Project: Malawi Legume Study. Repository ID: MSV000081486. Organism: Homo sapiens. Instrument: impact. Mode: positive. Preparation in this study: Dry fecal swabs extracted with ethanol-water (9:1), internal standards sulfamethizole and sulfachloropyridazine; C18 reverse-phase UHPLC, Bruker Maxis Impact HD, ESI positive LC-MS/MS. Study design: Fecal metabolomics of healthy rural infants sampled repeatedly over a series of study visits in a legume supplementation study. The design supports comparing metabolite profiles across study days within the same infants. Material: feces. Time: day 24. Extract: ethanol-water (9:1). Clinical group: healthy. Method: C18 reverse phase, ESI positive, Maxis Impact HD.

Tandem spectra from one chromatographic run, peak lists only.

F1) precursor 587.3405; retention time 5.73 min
m/z | intensidade
----- | -----
122.061 | 0.25
158.080 | 0.63
176.092 | 0.51
220.036 | 0.29
313.270 | 1.00
314.276 | 0.29
532.304 | 0.98
533.303 | 0.46
550.309 | 0.29
587.342 | 0.42

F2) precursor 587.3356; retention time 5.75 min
m/z | intensidade
----- | -----
140.070 | 0.19
158.079 | 0.44
176.092 | 0.29
313.271 | 1.00
314.278 | 0.41
532.301 | 0.77
533.313 | 0.17
550.302 | 0.16
558.017 | 0.19
587.333 | 0.27

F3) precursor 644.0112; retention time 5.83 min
m/z | intensidade
----- | -----
140.068 | 0.23
152.069 | 0.18
286.315 | 0.18
339.289 | 0.16
381.207 | 0.12
558.323 | 0.15
603.053 | 0.11
606.340 | 0.15
642.368 | 0.29
644.015 | 1.00

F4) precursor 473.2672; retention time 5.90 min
m/z | intensidade
----- | -----
120.964 | 0.09
194.996 | 0.16
246.987 | 0.09
308.942 | 0.11
313.271 | 0.27
415.215 | 0.10
433.232 | 1.00
434.237 | 0.18
449.193 | 0.11
467.205 | 0.17

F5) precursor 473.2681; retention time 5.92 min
m/z | intensidade
----- | -----
154.942 | 0.08
195.001 | 0.09
246.984 | 0.07
313.239 | 0.07
313.276 | 0.37
415.221 | 0.07
433.233 | 1.00
434.231 | 0.07
449.200 | 0.11
467.208 | 0.10

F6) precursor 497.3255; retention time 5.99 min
m/z | intensidade
----- | -----
86.101 | 0.05
104.107 | 0.04
124.997 | 0.04
184.072 | 1.00
185.074 | 0.03
313.267 | 0.04
430.489 | 0.05
437.210 | 0.03
478.326 | 0.04
497.327 | 0.52

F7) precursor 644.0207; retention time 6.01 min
m/z | intensidade
----- | -----
116.958 | 0.10
229.078 | 0.11
257.031 | 0.11
299.191 | 0.10
343.220 | 0.15
355.214 | 0.16
436.330 | 0.13
622.033 | 0.26
634.049 | 0.12
644.016 | 1.00

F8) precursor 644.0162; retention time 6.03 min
m/z | intensidade
----- | -----
152.069 | 0.08
256.091 | 0.09
339.289 | 0.11
366.149 | 0.08
385.096 | 0.09
406.216 | 0.10
421.217 | 0.10
472.775 | 0.10
630.425 | 0.13
644.010 | 1.00

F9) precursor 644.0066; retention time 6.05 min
m/z | intensidade
----- | -----
188.097 | 0.13
193.101 | 0.09
260.927 | 0.09
314.251 | 0.13
332.095 | 0.09
358.006 | 0.10
413.222 | 0.09
554.763 | 0.11
592.878 | 0.09
644.006 | 1.00

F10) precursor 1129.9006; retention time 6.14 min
m/z | intensidade
----- | -----
177.163 | 0.07
195.137 | 0.06
249.181 | 0.05
323.271 | 0.06
341.282 | 0.08
359.293 | 1.00
360.296 | 0.18
753.604 | 0.25
754.616 | 0.16
755.613 | 0.09

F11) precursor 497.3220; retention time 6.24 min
m/z | intensidade
----- | -----
86.098 | 0.04
104.107 | 0.32
125.000 | 0.12
184.072 | 1.00
185.074 | 0.08
258.108 | 0.06
313.269 | 0.04
478.321 | 0.04

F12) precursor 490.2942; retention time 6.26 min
m/z | intensidade
----- | -----
159.091 | 0.10
195.004 | 0.21
288.918 | 0.10
334.128 | 0.11
437.334 | 0.12
447.250 | 0.79
448.244 | 0.13
449.253 | 0.12
467.175 | 0.10
490.289 | 1.00

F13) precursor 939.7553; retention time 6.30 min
m/z | intensidade
----- | -----
321.209 | 0.09
339.219 | 0.39
340.221 | 0.08
345.237 | 0.14
357.230 | 0.45
358.233 | 0.09
375.240 | 0.21
639.488 | 1.00
640.491 | 0.40
641.495 | 0.10

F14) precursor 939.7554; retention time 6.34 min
m/z | intensidade
----- | -----
321.209 | 0.06
339.218 | 0.31
340.223 | 0.06
345.235 | 0.08
357.229 | 0.32
358.232 | 0.06
375.241 | 0.16
639.488 | 1.00
640.491 | 0.39
641.496 | 0.09

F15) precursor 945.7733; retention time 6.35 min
m/z | intensidade
----- | -----
339.218 | 0.09
340.222 | 0.06
345.237 | 1.00
346.239 | 0.19
358.232 | 0.10
640.489 | 0.16
641.495 | 0.18
643.483 | 0.07
645.505 | 0.22
646.506 | 0.09

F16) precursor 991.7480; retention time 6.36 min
m/z | intensidade
----- | -----
321.205 | 0.10
339.220 | 0.53
340.225 | 0.15
357.231 | 0.58
375.241 | 0.28
639.486 | 1.00
640.494 | 0.35
641.493 | 0.14
691.483 | 0.31
692.495 | 0.11

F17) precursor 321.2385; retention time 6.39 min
m/z | intensidade
----- | -----
97.101 | 0.10
155.130 | 0.06
169.929 | 0.06
196.105 | 0.08
252.167 | 0.06
256.227 | 0.08
265.257 | 0.08
277.084 | 0.08
319.226 | 0.08
321.236 | 1.00

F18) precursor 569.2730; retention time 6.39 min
m/z | intensidade
----- | -----
313.274 | 0.49
401.281 | 0.13
422.191 | 0.11
436.222 | 0.13
509.247 | 0.29
537.190 | 0.13
537.245 | 0.55
538.259 | 0.23
539.248 | 0.15
569.272 | 1.00

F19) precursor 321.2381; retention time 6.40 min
m/z | intensidade
----- | -----
97.102 | 0.18
123.124 | 0.10
157.020 | 0.08
163.110 | 0.09
235.999 | 0.09
265.255 | 0.11
270.201 | 0.08
306.288 | 0.10
319.212 | 0.16
321.239 | 1.00

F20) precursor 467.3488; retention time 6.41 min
m/z | intensidade
----- | -----
253.251 | 0.08
292.299 | 0.08
296.295 | 0.11
310.314 | 0.11
327.290 | 1.00
328.290 | 0.21
407.247 | 0.08
450.295 | 0.12
464.302 | 0.09
467.350 | 0.16

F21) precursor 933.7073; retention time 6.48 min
m/z | intensidade
----- | -----
337.203 | 0.10
343.221 | 0.31
355.214 | 0.47
356.217 | 0.09
373.226 | 0.34
374.227 | 0.07
635.457 | 1.00
636.460 | 0.42
637.462 | 0.10
641.474 | 0.03

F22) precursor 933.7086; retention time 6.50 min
m/z | intensidade
----- | -----
337.204 | 0.10
343.220 | 0.26
355.215 | 0.50
356.217 | 0.09
373.225 | 0.36
374.227 | 0.06
635.456 | 1.00
636.460 | 0.42
637.461 | 0.10

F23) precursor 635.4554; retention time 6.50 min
m/z | intensidade
----- | -----
321.240 | 0.09
322.237 | 0.03
337.104 | 0.12
337.205 | 0.13
338.206 | 0.04
355.213 | 0.68
356.218 | 0.09
373.224 | 0.55
374.233 | 0.11
635.457 | 1.00

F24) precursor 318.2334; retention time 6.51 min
m/z | intensidade
----- | -----
81.071 | 0.49
123.115 | 0.42
141.124 | 0.65
151.151 | 0.25
217.110 | 0.47
223.088 | 0.27
253.250 | 0.54
259.246 | 0.25
299.249 | 1.00
300.261 | 0.58

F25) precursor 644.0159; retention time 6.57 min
m/z | intensidade
----- | -----
158.077 | 0.10
162.906 | 0.11
232.969 | 0.11
292.223 | 0.12
339.227 | 0.12
344.345 | 0.11
361.205 | 0.12
459.276 | 0.10
548.257 | 0.10
644.011 | 1.00

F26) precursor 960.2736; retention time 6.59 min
m/z | intensidade
----- | -----
335.056 | 0.10
339.251 | 1.00
340.258 | 0.14
623.273 | 0.09
638.756 | 0.10
644.015 | 0.25
645.006 | 0.10
645.993 | 0.11
701.068 | 0.10
813.510 | 0.11

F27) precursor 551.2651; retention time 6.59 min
m/z | intensidade
----- | -----
407.222 | 0.05
422.241 | 0.03
436.227 | 0.03
451.250 | 0.03
495.277 | 0.05
508.238 | 0.02
523.270 | 0.14
524.269 | 0.03
536.233 | 0.02
551.266 | 1.00

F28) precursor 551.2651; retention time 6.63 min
m/z | intensidade
----- | -----
393.205 | 0.03
408.221 | 0.04
422.243 | 0.04
435.214 | 0.05
451.247 | 0.05
495.272 | 0.06
507.239 | 0.04
523.268 | 0.14
524.281 | 0.08
551.266 | 1.00

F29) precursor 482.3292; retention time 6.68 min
m/z | intensidade
----- | -----
133.087 | 0.09
154.944 | 0.06
310.311 | 0.12
313.246 | 0.05
339.284 | 0.15
341.302 | 1.00
342.307 | 0.18
479.325 | 0.28
480.308 | 0.07
480.388 | 0.09

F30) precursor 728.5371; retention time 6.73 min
m/z | intensidade
----- | -----
337.203 | 0.08
374.257 | 0.39
374.759 | 0.18
375.261 | 0.05
377.265 | 1.00
378.268 | 0.14
551.397 | 0.18
551.898 | 0.14
552.399 | 0.04

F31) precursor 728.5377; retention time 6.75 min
m/z | intensidade
----- | -----
337.203 | 0.09
374.257 | 0.43
374.760 | 0.21
375.261 | 0.05
377.265 | 1.00
378.267 | 0.16
551.397 | 0.19
551.898 | 0.12
552.402 | 0.06

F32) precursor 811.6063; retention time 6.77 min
m/z | intensidade
----- | -----
184.072 | 0.79
335.160 | 0.16
337.201 | 0.14
377.264 | 1.00
378.261 | 0.17
457.326 | 0.86
458.330 | 0.28
459.246 | 0.11
475.339 | 0.21
809.672 | 0.12

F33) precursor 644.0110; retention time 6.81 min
m/z | intensidade
----- | -----
140.071 | 0.12
157.049 | 0.09
158.969 | 0.11
201.170 | 0.08
317.208 | 0.10
412.757 | 0.12
484.148 | 0.07
520.363 | 0.10
612.260 | 0.13
644.006 | 1.00

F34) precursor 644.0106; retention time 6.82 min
m/z | intensidade
----- | -----
194.008 | 0.07
205.118 | 0.07
211.204 | 0.07
216.996 | 0.12
230.925 | 0.08
301.158 | 0.08
311.204 | 0.07
419.260 | 0.12
598.459 | 0.07
644.008 | 1.00

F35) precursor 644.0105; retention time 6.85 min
m/z | intensidade
----- | -----
274.103 | 0.11
293.215 | 0.08
313.278 | 0.08
317.058 | 0.13
328.258 | 0.08
337.201 | 0.10
418.287 | 0.09
596.187 | 0.08
626.088 | 0.09
644.007 | 1.00

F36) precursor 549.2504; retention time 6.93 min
m/z | intensidade
----- | -----
405.206 | 0.08
421.240 | 0.07
433.205 | 0.11
434.197 | 0.06
447.213 | 0.07
461.198 | 0.07
521.249 | 0.15
522.261 | 0.06
547.348 | 0.06
549.251 | 1.00

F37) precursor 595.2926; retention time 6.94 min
m/z | intensidade
----- | -----
431.224 | 0.08
433.208 | 0.08
448.228 | 0.16
463.242 | 0.10
492.245 | 0.07
533.246 | 0.09
535.274 | 0.09
536.279 | 0.15
593.282 | 0.14
595.298 | 1.00

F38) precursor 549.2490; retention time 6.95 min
m/z | intensidade
----- | -----
405.207 | 0.08
406.208 | 0.04
420.233 | 0.06
433.202 | 0.04
434.210 | 0.06
461.194 | 0.05
493.260 | 0.05
521.250 | 0.07
522.262 | 0.07
549.250 | 1.00

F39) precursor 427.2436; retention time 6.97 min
m/z | intensidade
----- | -----
192.187 | 0.08
203.089 | 0.07
283.773 | 0.08
299.198 | 0.09
301.147 | 0.12
302.149 | 0.09
311.294 | 0.10
384.294 | 0.10
400.804 | 0.10
427.245 | 1.00

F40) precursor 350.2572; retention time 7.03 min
m/z | intensidade
----- | -----
131.001 | 0.21
149.008 | 0.27
223.049 | 0.12
231.136 | 0.20
313.209 | 0.22
313.260 | 0.13
314.231 | 0.12
331.215 | 0.41
332.221 | 0.18
350.254 | 1.00

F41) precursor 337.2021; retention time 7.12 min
m/z | intensidade
----- | -----
81.954 | 0.30
147.003 | 0.30
159.011 | 0.26
184.982 | 0.28
189.005 | 0.57
193.886 | 0.33
199.002 | 0.42
292.262 | 1.00
335.192 | 0.35
337.201 | 0.92

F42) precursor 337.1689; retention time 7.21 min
m/z | intensidade
----- | -----
137.063 | 0.49
170.994 | 0.70
179.024 | 0.48
191.080 | 0.49
199.022 | 0.60
225.039 | 0.49
225.112 | 0.66
292.267 | 0.70
335.170 | 0.81
337.168 | 1.00

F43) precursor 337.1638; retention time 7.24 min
m/z | intensidade
----- | -----
83.091 | 0.50
128.025 | 0.47
164.997 | 0.48
177.022 | 0.55
190.999 | 1.00
207.125 | 0.43
217.056 | 0.60
247.239 | 0.57
292.252 | 0.68
331.107 | 0.48

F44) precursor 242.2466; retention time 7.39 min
m/z | intensidade
----- | -----
85.102 | 1.00
95.087 | 0.76
109.099 | 0.78
185.886 | 0.51
201.906 | 0.59
223.163 | 0.76

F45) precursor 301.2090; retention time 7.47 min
m/z | intensidade
----- | -----
90.062 | 0.04
110.101 | 0.04
124.128 | 0.04
240.238 | 0.11
241.239 | 0.06
258.248 | 0.54
259.265 | 0.09
276.256 | 0.12
299.178 | 0.06
301.211 | 1.00

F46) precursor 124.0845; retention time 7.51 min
m/z | intensidade
----- | -----
101.948 | 0.05
116.973 | 0.09
124.087 | 1.00

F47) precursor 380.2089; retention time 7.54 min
m/z | intensidade
----- | -----
130.999 | 0.17
185.045 | 0.15
189.006 | 0.42
190.997 | 0.18
203.021 | 0.17
213.037 | 0.13
339.177 | 0.46
341.178 | 0.43
357.190 | 1.00
360.190 | 0.14

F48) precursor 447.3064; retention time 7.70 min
m/z | intensidade
----- | -----
213.164 | 0.07
333.310 | 0.06
339.182 | 0.07
339.257 | 0.07
361.006 | 0.09
399.301 | 0.06
427.359 | 0.07
445.244 | 0.18
445.324 | 0.09
447.305 | 1.00

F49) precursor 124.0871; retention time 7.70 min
m/z | intensidade
----- | -----
123.092 | 0.18
124.055 | 0.05
124.087 | 1.00

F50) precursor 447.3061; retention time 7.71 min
m/z | intensidade
----- | -----
206.116 | 0.05
263.231 | 0.05
319.170 | 0.05
325.043 | 0.06
327.230 | 0.04
369.750 | 0.06
385.236 | 0.05
427.361 | 0.10
445.242 | 0.04
447.309 | 1.00

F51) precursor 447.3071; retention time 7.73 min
m/z | intensidade
----- | -----
80.952 | 0.09
184.881 | 0.05
188.021 | 0.07
198.870 | 0.07
269.865 | 0.05
327.226 | 0.06
364.832 | 0.06
445.285 | 0.06
445.325 | 0.11
447.309 | 1.00

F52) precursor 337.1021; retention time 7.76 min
m/z | intensidade
----- | -----
99.039 | 0.05
110.136 | 0.06
172.112 | 0.04
184.885 | 0.05
192.879 | 0.03
211.026 | 0.05
277.141 | 0.04
295.050 | 0.08
334.864 | 0.04
337.106 | 1.00

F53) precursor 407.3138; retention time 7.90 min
m/z | intensidade
----- | -----
125.058 | 0.07
184.072 | 0.06
225.893 | 0.06
241.159 | 0.06
271.222 | 0.07
283.185 | 0.04
399.417 | 0.04
405.294 | 0.06
405.366 | 0.05
407.313 | 1.00

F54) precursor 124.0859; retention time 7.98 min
m/z | intensidade
----- | -----
116.969 | 0.03
124.086 | 1.00

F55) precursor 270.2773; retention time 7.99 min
m/z | intensidade
----- | -----
85.105 | 0.93
111.114 | 1.00
137.132 | 0.59
195.133 | 0.59
204.895 | 0.97
226.107 | 0.55
230.141 | 0.69
254.195 | 1.00

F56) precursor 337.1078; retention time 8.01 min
m/z | intensidade
----- | -----
128.111 | 0.42
148.092 | 0.56
154.115 | 0.42
265.252 | 0.34
277.096 | 0.71
308.894 | 0.39
317.289 | 0.97
321.304 | 0.41
335.221 | 0.66
335.307 | 1.00

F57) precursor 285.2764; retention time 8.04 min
m/z | intensidade
----- | -----
85.103 | 0.57
89.060 | 1.00
95.085 | 0.94
103.078 | 0.98
109.098 | 0.89
112.122 | 0.60
161.065 | 0.70
215.197 | 0.70
254.141 | 0.64
261.895 | 0.98

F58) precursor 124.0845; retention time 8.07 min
m/z | intensidade
----- | -----
83.072 | 0.05
101.946 | 0.02
107.062 | 0.02
124.086 | 1.00

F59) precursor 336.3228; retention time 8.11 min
m/z | intensidade
----- | -----
184.883 | 0.09
198.970 | 0.05
209.189 | 0.05
214.865 | 0.05
280.277 | 0.05
294.275 | 0.06
298.216 | 0.05
298.304 | 0.08
303.306 | 0.05
336.324 | 1.00

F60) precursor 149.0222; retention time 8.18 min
m/z | intensidade
----- | -----
120.079 | 0.05
121.031 | 0.16
130.089 | 0.08
149.024 | 1.00
